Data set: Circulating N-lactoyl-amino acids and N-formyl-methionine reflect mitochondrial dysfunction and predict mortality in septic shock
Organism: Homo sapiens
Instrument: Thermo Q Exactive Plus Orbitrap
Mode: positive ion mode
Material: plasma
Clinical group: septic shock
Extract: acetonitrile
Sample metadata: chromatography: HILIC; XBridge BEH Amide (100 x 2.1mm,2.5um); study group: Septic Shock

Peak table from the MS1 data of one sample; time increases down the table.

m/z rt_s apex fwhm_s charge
164.092 314 1.5e6 6 1
277.089 314 1.3e6 6 -
132.066 314 1.1e6 7 -
184.095 314 1.0e6 5 -
574.084 314 8.3e5 6 1
519.220 314 6.2e5 5 -
179.049 314 4.8e5 3 -
85.040 314 2.0e5 43 -
145.097 314 1.9e5 16 -
285.118 314 1.8e5 8 -
232.118 314 1.7e5 6 -
105.068 314 1.7e5 5 -
224.095 314 1.3e5 10 -
144.982 314 1.3e5 14 -
146.093 315 1.3e6 6 -
366.116 315 8.2e5 3 -
189.123 315 6.5e5 6 -
163.110 315 5.7e5 5 -
254.100 315 5.1e5 5 -
190.107 315 4.9e5 9 -
283.140 315 4.4e5 6 -
277.076 315 2.3e5 6 -
307.026 315 2.1e5 10 -
291.119 315 2.0e5 9 -
208.118 315 1.7e5 6 -
396.041 315 1.3e5 6 -
119.082 315 1.2e5 12 -
180.069 315 1.1e5 6 -
375.261 315 9.5e4 8 -
402.054 316 1.2e6 9 -
343.064 316 1.1e6 6 -
114.066 316 1.1e6 22 -
350.154 316 9.8e5 5 -
330.123 316 9.5e5 5 -
302.121 316 9.5e5 5 -
229.088 316 8.8e5 5 -
191.018 316 8.8e5 6 -
127.050 316 7.5e5 6 -
128.071 316 7.5e5 8 -
271.092 316 6.3e5 5 -
